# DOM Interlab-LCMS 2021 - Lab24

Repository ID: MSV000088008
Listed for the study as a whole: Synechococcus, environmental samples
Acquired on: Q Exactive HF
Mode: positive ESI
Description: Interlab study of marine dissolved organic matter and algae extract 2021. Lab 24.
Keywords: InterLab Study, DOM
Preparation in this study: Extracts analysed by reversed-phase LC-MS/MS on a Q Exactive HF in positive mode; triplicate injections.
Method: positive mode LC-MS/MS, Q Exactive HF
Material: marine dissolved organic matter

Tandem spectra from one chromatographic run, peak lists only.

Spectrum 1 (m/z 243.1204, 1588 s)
high [over 33%]: 243.121
low [up to 8%]: 104.039, 117.087

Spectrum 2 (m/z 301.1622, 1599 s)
high [over 33%]: 301.162
mid [8 to 33%]: 216.992
low [up to 8%]: 64.053, 89.870, 98.059, 286.048, 287.871

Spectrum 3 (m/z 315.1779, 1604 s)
high [over 33%]: 315.178
low [up to 8%]: 74.064, 147.158, 209.049, 214.147

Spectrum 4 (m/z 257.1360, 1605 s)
high [over 33%]: 257.136
low [up to 8%]: 82.954, 87.948, 114.031, 169.977, 202.796

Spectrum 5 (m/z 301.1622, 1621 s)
high [over 33%]: 215.802, 301.163
mid [8 to 33%]: 169.989, 194.082
low [up to 8%]: 104.991, 150.161, 167.944, 255.157, 286.047

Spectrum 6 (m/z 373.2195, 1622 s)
high [over 33%]: 373.220
low [up to 8%]: 72.911, 117.921, 194.178, 211.092, 222.182, 237.016, 304.158

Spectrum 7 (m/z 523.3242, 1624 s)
high [over 33%]: 463.304, 523.325
mid [8 to 33%]: 365.267
low [up to 8%]: 71.925, 105.994, 133.839, 167.009, 231.927, 280.223, 301.080, 346.131, 401.755

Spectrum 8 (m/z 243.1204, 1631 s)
high [over 33%]: 243.121
low [up to 8%]: 52.078, 57.996, 78.946, 95.086, 98.936, 120.874, 165.092, 215.244

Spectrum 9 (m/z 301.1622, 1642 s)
high [over 33%]: 301.163
mid [8 to 33%]: 169.988, 219.892, 255.157
low [up to 8%]: 132.059, 142.036, 153.952, 221.021

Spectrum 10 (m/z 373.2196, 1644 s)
high [over 33%]: 373.219
mid [8 to 33%]: 218.002
low [up to 8%]: 59.890, 67.975, 119.135, 172.872, 204.788

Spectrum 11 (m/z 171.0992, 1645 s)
high [over 33%]: 171.099
mid [8 to 33%]: 69.070, 83.086, 89.071, 107.086, 111.081
low [up to 8%]: 50.059, 97.065, 100.017, 108.996, 121.096, 125.060, 135.117, 135.824, 153.091

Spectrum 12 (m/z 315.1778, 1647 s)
high [over 33%]: 315.178
mid [8 to 33%]: 216.101
low [up to 8%]: 110.873, 117.094, 140.900

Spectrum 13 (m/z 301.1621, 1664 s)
high [over 33%]: 301.162
mid [8 to 33%]: 286.048
low [up to 8%]: 72.935, 116.145

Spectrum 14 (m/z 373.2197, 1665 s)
high [over 33%]: 373.220
mid [8 to 33%]: 219.059
low [up to 8%]: 72.007, 96.001, 203.888, 219.071, 261.824, 283.269

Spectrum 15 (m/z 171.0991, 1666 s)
high [over 33%]: 171.099
mid [8 to 33%]: 89.071, 153.091
low [up to 8%]: 63.888, 69.070, 83.086, 92.918, 97.065, 97.101, 107.085, 111.044, 111.080, 125.096, 135.081, 153.010, 153.128, 154.087

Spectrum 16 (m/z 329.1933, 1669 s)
high [over 33%]: 98.984, 329.194
mid [8 to 33%]: 174.993, 215.890, 215.903, 229.104, 304.158
low [up to 8%]: 56.053, 59.952, 61.004, 65.978, 70.961, 72.952, 83.086, 93.021, 96.924, 105.058, 157.921, 219.771, 324.962

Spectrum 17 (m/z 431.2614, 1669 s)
high [over 33%]: 431.262
mid [8 to 33%]: 237.914
low [up to 8%]: 51.026, 55.904, 77.074, 95.086, 117.948, 130.923, 226.170

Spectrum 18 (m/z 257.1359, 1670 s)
high [over 33%]: 257.137
mid [8 to 33%]: 218.813
low [up to 8%]: 68.056, 95.903, 165.091, 172.932

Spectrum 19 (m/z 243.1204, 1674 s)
high [over 33%]: 243.121
mid [8 to 33%]: 217.037, 217.049, 229.144
low [up to 8%]: 54.995, 108.914, 110.078, 112.026, 148.039, 152.943, 229.181

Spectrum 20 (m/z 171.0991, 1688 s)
high [over 33%]: 171.099
mid [8 to 33%]: 83.086
low [up to 8%]: 57.034, 60.986, 67.054, 69.070, 76.949, 89.071, 93.070, 110.009, 111.044, 111.081, 125.096, 153.091

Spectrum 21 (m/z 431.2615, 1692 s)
high [over 33%]: 431.262
low [up to 8%]: 61.042, 158.170, 337.763, 338.831, 382.042

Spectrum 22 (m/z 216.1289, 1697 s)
high [over 33%]: 216.129
low [up to 8%]: 66.940, 74.892, 102.927, 103.011, 112.976, 143.158, 168.200

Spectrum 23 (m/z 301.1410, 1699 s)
high [over 33%]: 301.141
mid [8 to 33%]: 62.002, 67.067, 109.929, 128.934, 169.808, 206.217, 251.821, 255.157

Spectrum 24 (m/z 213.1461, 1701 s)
high [over 33%]: 213.146
low [up to 8%]: 132.852, 168.121, 197.186

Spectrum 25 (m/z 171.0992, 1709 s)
high [over 33%]: 171.099
mid [8 to 33%]: 83.086, 125.096
low [up to 8%]: 69.070, 85.080, 93.070, 94.119, 97.065, 97.101, 153.091

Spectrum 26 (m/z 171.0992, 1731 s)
high [over 33%]: 171.099
mid [8 to 33%]: 69.070, 125.096
low [up to 8%]: 83.086, 93.994, 120.881, 153.092

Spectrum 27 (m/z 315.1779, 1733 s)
high [over 33%]: 315.178
low [up to 8%]: 95.927, 123.834, 231.036

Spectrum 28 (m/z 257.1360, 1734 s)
high [over 33%]: 257.136
low [up to 8%]: 52.896, 66.093, 75.006, 82.995, 133.866, 145.185, 151.808, 152.964

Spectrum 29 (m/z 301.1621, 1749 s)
high [over 33%]: 301.162
low [up to 8%]: 72.890

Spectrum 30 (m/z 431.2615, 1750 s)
high [over 33%]: 431.262
mid [8 to 33%]: 219.159, 401.084
low [up to 8%]: 88.977, 115.939, 123.026, 150.190, 185.777, 248.091, 304.159, 362.970

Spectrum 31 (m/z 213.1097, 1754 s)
high [over 33%]: 213.110
low [up to 8%]: 64.001, 114.106, 171.949, 195.138

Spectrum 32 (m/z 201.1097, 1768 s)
high [over 33%]: 201.110
mid [8 to 33%]: 123.117
low [up to 8%]: 60.912, 82.082, 84.975, 99.908, 126.869, 151.075, 151.112, 169.122, 198.032

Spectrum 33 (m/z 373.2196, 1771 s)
high [over 33%]: 373.220
low [up to 8%]: 327.248

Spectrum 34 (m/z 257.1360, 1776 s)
high [over 33%]: 257.136
low [up to 8%]: 54.919, 79.003, 95.086, 149.189, 149.898, 157.166, 176.099, 191.853, 220.210

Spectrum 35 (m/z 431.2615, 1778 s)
high [over 33%]: 431.262
mid [8 to 33%]: 218.905
low [up to 8%]: 78.084, 109.119, 151.956, 164.164

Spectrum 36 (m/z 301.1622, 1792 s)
high [over 33%]: 301.162
low [up to 8%]: 132.166

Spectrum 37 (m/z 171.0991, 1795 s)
high [over 33%]: 171.099
mid [8 to 33%]: 83.086, 89.071
low [up to 8%]: 80.972, 111.080, 125.096, 153.091, 153.127, 155.006

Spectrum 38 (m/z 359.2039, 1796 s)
high [over 33%]: 359.204
mid [8 to 33%]: 221.782
low [up to 8%]: 55.996, 142.185, 163.811, 313.198, 338.756

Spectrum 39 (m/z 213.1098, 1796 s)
high [over 33%]: 213.110
low [up to 8%]: 132.979, 153.818, 168.196, 177.089

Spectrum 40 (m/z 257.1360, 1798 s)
high [over 33%]: 257.136
mid [8 to 33%]: 218.054
